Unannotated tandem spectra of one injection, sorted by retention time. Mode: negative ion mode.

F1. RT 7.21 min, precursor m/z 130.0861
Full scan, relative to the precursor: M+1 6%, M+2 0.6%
56.5685 | 425
69.8370 | 367
75.8351 | 334
86.1416 | 399
88.4341 | 375
130.0863 | 10000

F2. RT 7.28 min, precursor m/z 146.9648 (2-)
61.9871 | 10000
93.8671 | 208
103.2070 | 227
117.9817 | 225
127.1038 | 234

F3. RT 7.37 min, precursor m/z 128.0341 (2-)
69.8370 | 512
87.2102 | 513
128.0342 | 10000
133.8860 | 586

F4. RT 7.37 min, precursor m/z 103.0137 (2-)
52.5775 | 2085
59.0125 | 2739
59.0239 | 10000
60.2602 | 1764
73.0282 | 8022
84.4919 | 1642

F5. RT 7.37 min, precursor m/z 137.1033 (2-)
62.5646 | 543
83.0783 | 623
85.3561 | 609
104.1669 | 592
126.0136 | 613
130.5254 | 644
137.1033 | 10000

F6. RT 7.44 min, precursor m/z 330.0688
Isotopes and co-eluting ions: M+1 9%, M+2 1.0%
61.9871 | 10000
214.1193 | 664
267.0732 | 127

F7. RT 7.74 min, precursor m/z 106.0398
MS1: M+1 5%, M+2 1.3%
52.4489 | 942
64.0182 | 1396
65.0133 | 2029
88.3870 | 1155
94.8205 | 994
106.0398 | 10000

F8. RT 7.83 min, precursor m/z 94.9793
76.9688 | 10000
94.9795 | 2615

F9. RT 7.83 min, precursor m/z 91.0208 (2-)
59.9660 | 1405
60.3651 | 245
74.9895 | 10000
75.9610 | 425
82.1339 | 251
88.4727 | 242
91.0210 | 649
93.0001 | 5161
102.3989 | 265
107.0926 | 243

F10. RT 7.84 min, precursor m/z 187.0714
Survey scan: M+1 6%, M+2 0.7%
58.0286 | 6162
115.1083 | 573
125.0708 | 8916
127.0502 | 10000
128.0340 | 1770
143.0818 | 1304
145.0608 | 9229
164.0373 | 731
169.0612 | 4644
187.0717 | 7803

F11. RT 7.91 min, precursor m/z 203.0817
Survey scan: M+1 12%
72.0078 | 1884
74.0235 | 2474
87.0552 | 253
116.0494 | 7832
129.0573 | 170
142.0652 | 2101
159.0918 | 2717
173.0562 | 321
186.0553 | 443
203.0820 | 10000

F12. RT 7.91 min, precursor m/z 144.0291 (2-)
62.9683 | 1295
66.1784 | 1316
82.0286 | 10000
90.2431 | 1531
108.7535 | 1339
111.3342 | 1138
126.0189 | 4780
133.8938 | 1469

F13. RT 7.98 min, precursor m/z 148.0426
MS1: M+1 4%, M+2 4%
54.2718 | 8838
55.7693 | 9087
58.6660 | 9243
78.2944 | 8184
99.1601 | 10000
116.4859 | 9990
123.3406 | 8418
133.8850 | 9004

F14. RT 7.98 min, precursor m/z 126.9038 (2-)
57.1456 | 62
61.9393 | 64
78.2933 | 81
81.9516 | 130
83.0321 | 70
93.9510 | 67
96.9757 | 87
121.9346 | 72
126.9039 | 10000

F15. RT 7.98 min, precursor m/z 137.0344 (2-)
51.9435 | 308
54.3791 | 388
66.0337 | 809
77.0532 | 352
93.0207 | 416
93.0447 | 10000
108.2150 | 419
127.1422 | 337
137.0348 | 1287
157.0171 | 342

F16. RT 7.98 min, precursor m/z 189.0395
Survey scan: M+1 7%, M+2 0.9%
68.9969 | 206
71.0128 | 170
72.1066 | 134
73.0284 | 312
85.9996 | 340
99.0077 | 1829
113.9954 | 273
129.0182 | 10000
174.0163 | 2274
189.0398 | 3186

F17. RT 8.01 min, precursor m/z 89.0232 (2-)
51.8777 | 258
58.8827 | 244
59.0125 | 293
71.0124 | 258
89.0232 | 10000
98.4116 | 283

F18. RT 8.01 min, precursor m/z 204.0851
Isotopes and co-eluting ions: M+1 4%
72.0078 | 1487
74.0234 | 1642
116.0493 | 2466
117.0528 | 5498
129.0266 | 364
143.0683 | 2133
160.0951 | 2546
178.8944 | 338
187.0578 | 555
204.0851 | 10000

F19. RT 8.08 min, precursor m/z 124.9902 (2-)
79.2505 | 88
79.9562 | 8535
94.9797 | 4697
106.9797 | 1072
115.4470 | 101
122.9743 | 172
124.9903 | 10000

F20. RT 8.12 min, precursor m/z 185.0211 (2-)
52.0627 | 161
52.9906 | 130
71.1767 | 151
78.2949 | 203
78.9578 | 9629
110.9841 | 10000
115.4445 | 151
152.9950 | 1042
185.0212 | 5928
201.9904 | 136

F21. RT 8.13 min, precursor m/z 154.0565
56.2679 | 5381
65.4927 | 5664
65.7707 | 5078
73.9503 | 6396
77.2390 | 5469
105.0501 | 5649
154.0565 | 10000

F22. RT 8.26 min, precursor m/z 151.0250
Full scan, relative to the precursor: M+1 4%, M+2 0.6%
108.0191 | 3171
126.0300 | 180
146.8773 | 99
151.0251 | 10000

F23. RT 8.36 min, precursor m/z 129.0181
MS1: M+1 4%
55.0123 | 7739
58.0862 | 6963
67.0177 | 10000
67.0900 | 7026
81.9428 | 7876
97.0212 | 7266
102.8655 | 7676
105.1342 | 6899
114.0885 | 7544
124.9600 | 7598

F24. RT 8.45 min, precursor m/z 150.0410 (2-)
58.4829 | 130
66.0085 | 1680
78.0083 | 299
82.0395 | 155
107.0354 | 746
108.0190 | 709
125.7721 | 137
126.0295 | 795
133.0144 | 10000
150.0411 | 5845

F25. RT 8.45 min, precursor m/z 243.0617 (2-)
109.0398 | 542
110.0236 | 527
110.0434 | 471
111.0190 | 276
140.0339 | 970
153.0295 | 10000
183.0400 | 1310
214.6725 | 614
214.6992 | 685
243.0614 | 2153

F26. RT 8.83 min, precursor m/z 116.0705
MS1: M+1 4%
56.9678 | 978
64.9365 | 809
87.8680 | 770
109.9205 | 693
116.0706 | 10000

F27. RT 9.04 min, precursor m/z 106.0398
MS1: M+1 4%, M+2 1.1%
51.0610 | 2126
54.0503 | 2108
72.9053 | 1962
79.9683 | 2490
87.1192 | 1990
89.9145 | 2010
94.9532 | 1930
104.0376 | 2163
104.0567 | 2303
106.0397 | 10000

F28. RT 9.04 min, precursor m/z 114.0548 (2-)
63.1138 | 404
78.2922 | 431
87.2453 | 415
88.3883 | 433
114.0549 | 10000

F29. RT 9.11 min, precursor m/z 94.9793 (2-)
76.9688 | 10000
94.9794 | 2529

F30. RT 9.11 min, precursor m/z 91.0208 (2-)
51.1188 | 294
57.3495 | 307
58.4994 | 256
59.9660 | 1217
74.9895 | 10000
75.9611 | 485
91.0209 | 701
93.0001 | 4824
100.0888 | 248

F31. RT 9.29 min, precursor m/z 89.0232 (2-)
56.5677 | 517
59.0126 | 564
89.0232 | 10000

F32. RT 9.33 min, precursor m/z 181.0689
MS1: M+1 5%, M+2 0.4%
72.0078 | 1166
73.0111 | 387
93.0333 | 545
94.0366 | 980
119.0494 | 441
120.0524 | 2157
133.8883 | 321
163.0400 | 283
164.0424 | 5874
181.0693 | 10000

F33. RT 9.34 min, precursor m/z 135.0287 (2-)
50.3557 | 486
72.9918 | 1476
75.0075 | 10000
82.1756 | 478
90.2788 | 498
91.3403 | 483
117.0183 | 863
135.0288 | 4280

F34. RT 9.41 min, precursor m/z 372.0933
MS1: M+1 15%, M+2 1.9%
85.0284 | 2646
99.0079 | 6367
111.0078 | 4827
112.9873 | 9941
129.0184 | 3389
142.9975 | 2871
173.0083 | 10000
176.0114 | 2620
187.0100 | 3081
226.2784 | 2764

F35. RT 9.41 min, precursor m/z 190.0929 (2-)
64.2702 | 238
64.6568 | 265
75.0115 | 1561
85.8868 | 250
97.8513 | 230
99.0535 | 1379
127.0760 | 2317
172.0694 | 5488
175.4119 | 225
190.0931 | 10000

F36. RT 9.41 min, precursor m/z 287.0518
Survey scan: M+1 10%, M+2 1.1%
53.1691 | 118
68.3278 | 116
91.1601 | 142
111.0188 | 10000
178.5248 | 122
179.3006 | 109
212.6535 | 1611

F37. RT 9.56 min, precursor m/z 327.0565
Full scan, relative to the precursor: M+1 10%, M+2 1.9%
59.0126 | 231
75.0075 | 1495
135.0288 | 10000
144.0259 | 209
213.0802 | 659
213.1057 | 1948
266.7744 | 242

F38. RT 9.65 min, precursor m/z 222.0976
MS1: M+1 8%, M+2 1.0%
57.0336 | 728
59.9840 | 1016
60.9919 | 9858
73.0285 | 3542
83.0128 | 773
101.0231 | 10000
102.9440 | 750
133.8866 | 760
186.9977 | 750
215.2691 | 4023

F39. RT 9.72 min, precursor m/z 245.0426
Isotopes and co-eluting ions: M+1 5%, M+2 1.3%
50.0218 | 105
78.9579 | 7383
96.9683 | 492
152.9948 | 5483
157.1324 | 134
171.0056 | 1910
226.2762 | 155
233.0184 | 125
245.0429 | 10000

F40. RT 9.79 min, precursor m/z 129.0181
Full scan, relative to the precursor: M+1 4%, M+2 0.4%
58.9512 | 6650
67.0179 | 10000
85.0274 | 7134
86.1079 | 7021

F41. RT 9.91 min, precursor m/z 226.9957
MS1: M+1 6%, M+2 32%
57.0333 | 2063
71.0126 | 2180
85.0282 | 3223
99.0075 | 9771
111.0076 | 6812
112.9869 | 10000
129.0186 | 4861
173.0081 | 9702
215.1167 | 4795
226.9958 | 2578

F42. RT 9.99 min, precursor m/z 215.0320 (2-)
51.9759 | 1727
59.0125 | 4031
70.1953 | 1682
71.0127 | 3916
89.0234 | 10000
103.9561 | 1582
179.0550 | 3059
211.5516 | 1733
215.0317 | 2244
218.6747 | 5962

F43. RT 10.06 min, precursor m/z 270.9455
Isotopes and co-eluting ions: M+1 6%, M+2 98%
78.9177 | 10000
186.9915 | 103
214.0257 | 843
270.9449 | 252

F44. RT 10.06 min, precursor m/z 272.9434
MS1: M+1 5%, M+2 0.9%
78.9176 | 185
80.9156 | 10000
272.9443 | 370

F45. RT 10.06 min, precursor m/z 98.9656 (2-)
52.0977 | 2908
62.6783 | 3931
70.2876 | 4048
71.0128 | 10000
82.5882 | 3787
110.7438 | 3289

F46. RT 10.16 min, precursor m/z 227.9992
99.0075 | 3733
100.0112 | 6914
112.0108 | 5493
112.9870 | 2402
113.9901 | 5884
130.0218 | 3430
174.0114 | 10000
215.0708 | 2489
215.0969 | 6250
227.9993 | 2263

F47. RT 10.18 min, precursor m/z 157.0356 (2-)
51.4058 | 334
59.0239 | 876
63.4015 | 327
65.6609 | 345
71.0239 | 1451
97.0032 | 10000
114.0297 | 8325
130.6767 | 323
140.0093 | 785
157.0359 | 1365

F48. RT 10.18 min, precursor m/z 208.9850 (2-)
51.8738 | 764
71.0124 | 834
72.9918 | 1703
78.2932 | 781
87.0071 | 736
112.9872 | 2106
127.5774 | 682
142.9975 | 10000
173.0079 | 4133
215.6705 | 4849

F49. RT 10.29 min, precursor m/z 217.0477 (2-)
50.4041 | 1349
60.5742 | 1151
70.2231 | 1379
75.1331 | 1345
102.5826 | 1362
142.9866 | 1514
157.1314 | 1548
181.0707 | 5215
215.4118 | 10000
215.4327 | 2118

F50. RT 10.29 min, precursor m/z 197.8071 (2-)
54.0690 | 1240
93.1546 | 1102
120.5788 | 1124
142.8814 | 1181
160.8414 | 4478
162.8383 | 8979
170.9260 | 1140
197.8074 | 10000
216.1439 | 2710
216.1701 | 4202

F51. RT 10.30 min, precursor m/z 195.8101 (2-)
59.3801 | 156
78.2943 | 163
147.1477 | 160
160.8411 | 6997
186.9974 | 220
195.8103 | 10000
208.7558 | 177
216.0095 | 1064

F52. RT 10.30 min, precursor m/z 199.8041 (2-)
66.2879 | 195
70.2093 | 189
74.5048 | 215
162.8382 | 3374
164.8353 | 3203
168.3795 | 230
187.0012 | 286
199.8043 | 10000
217.8190 | 911

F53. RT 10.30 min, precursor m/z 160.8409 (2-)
59.0126 | 331
71.0124 | 288
74.0233 | 339
76.1653 | 246
84.7204 | 226
87.0072 | 242
100.5669 | 229
118.5345 | 250
131.0455 | 358
160.8412 | 10000

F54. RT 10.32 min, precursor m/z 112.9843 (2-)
50.5897 | 367
57.2563 | 385
67.0021 | 365
68.9945 | 10000
78.2930 | 559
87.6455 | 375
107.5515 | 413
132.4176 | 401
132.9079 | 336
132.9409 | 330

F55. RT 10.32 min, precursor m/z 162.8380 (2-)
50.2222 | 977
60.4050 | 898
74.7609 | 1122
84.5954 | 891
88.9491 | 859
95.6221 | 925
133.1389 | 930
133.8863 | 1024
162.8382 | 10000
182.2350 | 906

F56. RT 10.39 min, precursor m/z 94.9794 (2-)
76.9688 | 10000
94.9794 | 2610

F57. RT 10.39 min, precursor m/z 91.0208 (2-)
51.2941 | 231
54.6848 | 251
59.9662 | 1702
65.5332 | 240
67.4565 | 249
74.9896 | 10000
75.9611 | 809
88.3871 | 274
91.0210 | 1014
93.0002 | 4563

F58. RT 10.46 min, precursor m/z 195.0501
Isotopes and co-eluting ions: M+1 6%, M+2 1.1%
57.0333 | 336
59.0126 | 1243
71.0127 | 598
75.0075 | 5869
87.0075 | 584
89.0232 | 865
99.0073 | 509
129.0182 | 1648
177.0396 | 2666
195.0504 | 10000

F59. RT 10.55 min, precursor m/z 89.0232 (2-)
59.0127 | 917
71.0123 | 586
87.0076 | 881
89.0233 | 10000

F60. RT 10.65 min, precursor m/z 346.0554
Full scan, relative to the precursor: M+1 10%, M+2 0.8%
78.9578 | 10000
96.9684 | 1849
107.0352 | 265
134.0461 | 970
150.9793 | 150
192.9910 | 104
211.0005 | 290
212.8220 | 399
212.8485 | 385
346.0557 | 7764

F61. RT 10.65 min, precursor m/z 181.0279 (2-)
55.3625 | 104
71.0128 | 135
73.0394 | 162
79.9561 | 3250
80.9642 | 652
101.0227 | 170
106.9795 | 942
117.0657 | 149
124.0061 | 193
181.0280 | 10000

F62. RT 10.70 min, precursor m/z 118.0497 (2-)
54.5101 | 1056
69.9699 | 970
71.1103 | 1000
72.0079 | 7236
74.0235 | 10000
118.0501 | 2137
124.5744 | 1158

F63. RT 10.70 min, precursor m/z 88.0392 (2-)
52.3680 | 701
53.9823 | 712
54.3285 | 843
82.2878 | 829
88.0392 | 10000

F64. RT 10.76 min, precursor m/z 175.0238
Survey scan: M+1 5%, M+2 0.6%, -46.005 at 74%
59.0126 | 2115
71.0126 | 2947
72.9919 | 226
73.0284 | 281
83.0126 | 217
85.0283 | 233
87.0075 | 5508
112.9864 | 234
115.0026 | 10000
175.0240 | 4048

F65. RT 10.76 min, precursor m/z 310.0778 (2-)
71.0125 | 2717
88.0392 | 10000
99.0076 | 4478
111.0077 | 3464
112.9871 | 3660
118.0498 | 6729
130.0499 | 2207
130.0612 | 8696
173.0086 | 5425
217.5895 | 2642

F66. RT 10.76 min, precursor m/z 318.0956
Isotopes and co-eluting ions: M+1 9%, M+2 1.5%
60.9918 | 1428
78.9579 | 5767
96.9684 | 760
125.0000 | 735
152.9948 | 448
171.0055 | 10000
197.0221 | 1808
213.2209 | 2732
213.2462 | 653
256.0938 | 643

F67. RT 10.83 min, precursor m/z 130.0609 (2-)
56.5666 | 112
68.0494 | 116
71.0123 | 145
73.0284 | 126
84.0443 | 192
88.0392 | 10000
127.1873 | 100
128.0343 | 954

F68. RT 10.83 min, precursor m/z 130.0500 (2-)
69.8344 | 100
71.0125 | 158
73.0279 | 116
84.0442 | 144
88.0392 | 10000
128.0342 | 858
130.0498 | 1798

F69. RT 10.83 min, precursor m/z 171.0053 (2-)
78.9578 | 10000
96.9683 | 698
171.0056 | 1759

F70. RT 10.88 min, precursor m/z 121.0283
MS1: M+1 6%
58.5574 | 3247
61.1475 | 3347
67.3869 | 2878
81.4766 | 3442
121.0288 | 10000

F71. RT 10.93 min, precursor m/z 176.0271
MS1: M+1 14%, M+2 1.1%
59.0126 | 1688
60.0160 | 1002
71.0126 | 2467
72.0160 | 2367
87.0075 | 3206
88.0109 | 4082
113.9906 | 358
115.0024 | 5190
116.0059 | 10000
176.0275 | 6543

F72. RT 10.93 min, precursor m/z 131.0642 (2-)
52.7911 | 1281
88.0395 | 6519
89.0425 | 10000
133.8842 | 1799
143.5832 | 1401

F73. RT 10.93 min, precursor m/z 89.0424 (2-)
52.3289 | 903
54.8315 | 821
59.0126 | 1252
59.5732 | 776
69.8095 | 822
71.0125 | 931
89.0424 | 10000
93.1908 | 1020

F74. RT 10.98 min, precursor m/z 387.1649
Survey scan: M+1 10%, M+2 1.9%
78.9579 | 654
88.0392 | 10000
130.0611 | 8521
226.2619 | 204
242.0799 | 1714
256.0843 | 189
331.8655 | 177
345.1433 | 235
380.1742 | 166
387.1643 | 1725

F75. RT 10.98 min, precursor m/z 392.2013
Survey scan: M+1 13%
88.0392 | 6978
130.0611 | 10000
187.0054 | 632
216.7653 | 3853
261.1313 | 1339
295.2920 | 730
348.6749 | 598

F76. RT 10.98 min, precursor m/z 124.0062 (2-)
58.2548 | 243
64.9690 | 251
66.9050 | 187
79.9562 | 10000
100.5632 | 297
115.4445 | 220
124.0062 | 8018
133.8817 | 242

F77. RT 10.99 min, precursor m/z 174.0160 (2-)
61.0992 | 5269
69.1956 | 4675
106.1024 | 4919
150.4980 | 5820
174.0164 | 10000
187.0002 | 6450

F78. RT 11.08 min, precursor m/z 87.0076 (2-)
52.0917 | 2311
58.3099 | 2327
59.0641 | 2517
67.4884 | 2568
87.0078 | 10000
90.4500 | 2495

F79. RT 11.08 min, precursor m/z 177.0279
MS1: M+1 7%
59.0126 | 2023
61.0167 | 1301
71.0126 | 3257
73.0165 | 1320
87.0076 | 3789
89.0118 | 3196
115.0025 | 4563
116.0061 | 1174
117.0068 | 10000
177.0285 | 6650

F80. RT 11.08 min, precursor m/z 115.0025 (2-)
57.4649 | 719
59.0126 | 2671
87.0075 | 10000
93.7454 | 613
133.8943 | 886

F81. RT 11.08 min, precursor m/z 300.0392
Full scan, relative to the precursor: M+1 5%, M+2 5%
70.9042 | 228
79.9562 | 3416
87.0074 | 583
115.0025 | 625
124.0063 | 10000
175.0240 | 4866
181.2093 | 250
187.0009 | 306
244.0932 | 338

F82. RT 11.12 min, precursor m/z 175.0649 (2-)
59.0126 | 2405
71.0126 | 3108
72.9920 | 289
73.0282 | 254
85.0283 | 244
87.0076 | 5620
101.0236 | 136
112.9870 | 124
113.0237 | 141
115.0025 | 10000

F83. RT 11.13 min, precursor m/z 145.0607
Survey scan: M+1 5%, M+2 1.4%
52.9824 | 2795
109.0396 | 2864
127.0505 | 9141
145.0613 | 10000

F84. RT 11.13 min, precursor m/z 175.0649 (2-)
59.0126 | 2228
71.0126 | 2981
72.9918 | 256
73.0283 | 228
83.0125 | 118
85.0283 | 225
87.0076 | 4648
112.9868 | 131
113.0233 | 111
115.0025 | 10000

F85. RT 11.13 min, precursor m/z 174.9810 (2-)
59.0126 | 2280
71.0126 | 3076
72.9920 | 251
73.0282 | 223
85.0283 | 206
87.0076 | 4941
101.0235 | 106
112.9867 | 133
113.0232 | 101
115.0025 | 10000

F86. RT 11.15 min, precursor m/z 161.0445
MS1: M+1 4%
57.0333 | 9478
59.0125 | 2122
71.0128 | 423
73.9657 | 350
99.0440 | 10000
101.0231 | 4365
143.0342 | 380
161.0444 | 3455

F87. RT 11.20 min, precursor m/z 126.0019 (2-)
66.9650 | 164
81.9519 | 10000
108.9756 | 202
126.0019 | 8223

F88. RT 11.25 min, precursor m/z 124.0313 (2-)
64.9690 | 188
79.9562 | 10000
80.9638 | 145
106.9795 | 230

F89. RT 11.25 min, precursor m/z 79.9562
54.0826 | 136
56.5485 | 135
56.8297 | 121
61.0830 | 134
69.5179 | 109
76.7338 | 135
79.9562 | 10000

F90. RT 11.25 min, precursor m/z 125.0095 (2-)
64.9689 | 190
79.9561 | 10000
80.9556 | 2957
80.9604 | 381
107.9833 | 130
125.0103 | 6768

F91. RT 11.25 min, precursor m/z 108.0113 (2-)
63.9612 | 10000
64.9690 | 937
108.0114 | 272

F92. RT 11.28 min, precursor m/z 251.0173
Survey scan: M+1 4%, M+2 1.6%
79.9561 | 3206
81.9519 | 2474
81.9604 | 320
124.0063 | 10000
126.0019 | 8330
216.7698 | 768

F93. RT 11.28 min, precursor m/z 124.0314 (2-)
64.9690 | 175
79.9561 | 10000
80.9640 | 106
106.9797 | 256

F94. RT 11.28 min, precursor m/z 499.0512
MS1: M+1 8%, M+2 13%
79.9561 | 2502
124.0062 | 10000
249.0219 | 6675
374.0360 | 1069

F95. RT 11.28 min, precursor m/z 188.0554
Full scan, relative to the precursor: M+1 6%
58.0286 | 831
59.0125 | 4678
74.0587 | 439
100.0758 | 1520
102.0549 | 7422
128.0341 | 10000
144.0653 | 4324
146.0456 | 1108
170.0450 | 4324
188.0551 | 5308

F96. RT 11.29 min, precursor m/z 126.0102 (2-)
66.9651 | 156
81.9519 | 10000
81.9600 | 1528
82.9599 | 160
108.9757 | 182

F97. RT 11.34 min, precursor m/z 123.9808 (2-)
64.9689 | 186
79.9561 | 10000
80.9639 | 137
106.9795 | 231

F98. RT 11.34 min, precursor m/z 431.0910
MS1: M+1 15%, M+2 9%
79.9562 | 3235
124.0062 | 5142
128.0341 | 811
143.0451 | 1332
160.0063 | 524
179.0450 | 430
210.0877 | 452
254.0783 | 710
272.0888 | 1011
306.0766 | 10000

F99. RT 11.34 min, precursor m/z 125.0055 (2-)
64.9691 | 201
79.9562 | 10000
80.9555 | 2820
107.9832 | 208

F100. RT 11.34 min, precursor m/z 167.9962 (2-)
56.2531 | 103
79.9561 | 3516
105.8764 | 107
124.0063 | 10000
186.9928 | 154

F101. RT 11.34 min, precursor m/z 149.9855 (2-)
65.9354 | 308
88.3864 | 405
89.0924 | 338
101.0785 | 316
115.5576 | 322
137.1013 | 339
149.9857 | 10000
153.2524 | 355

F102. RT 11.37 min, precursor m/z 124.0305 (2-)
64.9689 | 188
79.9562 | 10000
80.9638 | 168
106.9798 | 200

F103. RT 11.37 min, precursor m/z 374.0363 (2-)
79.9562 | 3259
92.0508 | 240
97.1352 | 217
124.0063 | 10000
187.0006 | 209
249.0217 | 2998

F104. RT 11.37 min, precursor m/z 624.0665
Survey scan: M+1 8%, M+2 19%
79.9562 | 2102
124.0062 | 10000
249.0218 | 5020
374.0366 | 2766
499.0516 | 3923

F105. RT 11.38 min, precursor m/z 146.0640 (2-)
85.0473 | 2360
100.2894 | 1489
102.0549 | 10000
110.0431 | 2439
127.7344 | 1653
128.0343 | 4304
128.0539 | 7588
129.0373 | 3350
133.8876 | 1805
146.0644 | 5503

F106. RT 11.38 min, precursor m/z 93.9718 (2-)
56.1294 | 182
63.9612 | 3889
67.4192 | 201
79.9562 | 3298
93.9719 | 10000
100.2533 | 187

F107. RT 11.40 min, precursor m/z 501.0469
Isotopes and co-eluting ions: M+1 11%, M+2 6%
79.9562 | 2156
81.9518 | 649
124.0062 | 10000
126.0018 | 2551
241.9487 | 187
249.0219 | 4387
250.0271 | 204
251.0178 | 4272
374.0373 | 339
376.0308 | 984

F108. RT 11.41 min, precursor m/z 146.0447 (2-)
58.2314 | 1034
102.0549 | 10000
110.0429 | 2693
126.0376 | 1030
128.0342 | 4343
128.0536 | 4431
129.0376 | 1758
136.2647 | 877
146.0449 | 2690
160.5086 | 897

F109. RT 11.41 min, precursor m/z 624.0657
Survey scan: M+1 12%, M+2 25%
79.9562 | 2000
106.9795 | 111
124.0062 | 10000
214.0807 | 497
214.1068 | 172
249.0218 | 4768
374.0366 | 2876
499.0511 | 3582

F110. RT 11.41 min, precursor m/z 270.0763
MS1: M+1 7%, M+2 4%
79.9562 | 2632
108.0112 | 793
124.0063 | 10000
152.1904 | 698
187.0002 | 820
214.0647 | 1847
214.0896 | 4302
222.8992 | 935
226.2742 | 870
265.9131 | 699

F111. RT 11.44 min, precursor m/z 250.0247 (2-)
79.9562 | 5298
80.9555 | 557
96.0329 | 126
124.0063 | 10000
125.0097 | 5952
149.8189 | 150
187.1256 | 162
214.5066 | 404
214.5328 | 800
229.7865 | 155

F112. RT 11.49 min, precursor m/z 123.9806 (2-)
64.9689 | 145
79.9562 | 10000
80.9639 | 143
106.9797 | 246

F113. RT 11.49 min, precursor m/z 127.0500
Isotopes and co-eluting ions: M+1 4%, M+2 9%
81.9520 | 2820
109.0397 | 2573
127.0501 | 10000

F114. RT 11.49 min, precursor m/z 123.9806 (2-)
64.9690 | 181
79.9561 | 10000
80.9640 | 152
106.9797 | 242

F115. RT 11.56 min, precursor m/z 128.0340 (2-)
58.2978 | 515
64.5690 | 471
128.0342 | 10000

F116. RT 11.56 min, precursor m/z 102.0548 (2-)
51.2227 | 1061
74.6469 | 1005
102.0548 | 10000
114.6179 | 1086
115.4441 | 981

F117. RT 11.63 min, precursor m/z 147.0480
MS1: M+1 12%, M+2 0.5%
102.0548 | 2145
103.0583 | 10000
129.0380 | 6001
147.0484 | 3398

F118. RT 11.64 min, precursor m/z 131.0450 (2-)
58.0286 | 808
59.7340 | 919
70.0286 | 4639
71.0239 | 1591
72.0079 | 1512
95.0240 | 2991
105.4354 | 767
113.0344 | 6670
114.0185 | 10000
131.0454 | 1962

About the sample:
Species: Mus musculus
Instrument: Thermo Q Exactive HF hybrid Orbitrap
Study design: Neonatal mice were made hyperglycemic with streptozotocin to model phase I retinopathy of prematurity, and retinas at postnatal day 10 were compared with vehicle-injected controls. The study asks how hyperglycemia changes retinal amino acid and metabolite profiles.
Time: postnatal day 10
Extract: 80% methanol
Material: Retina
Treatment: streptozotocin 50 mg/kg/day i.p. P1-P9
Health: hyperglycemia-associated retinopathy (phase I ROP model)
Method: HILIC; SeQuant ZIC-pHILIC (150 x 2.1mm, 5um)
Strain: C57BL/6J
Dataset: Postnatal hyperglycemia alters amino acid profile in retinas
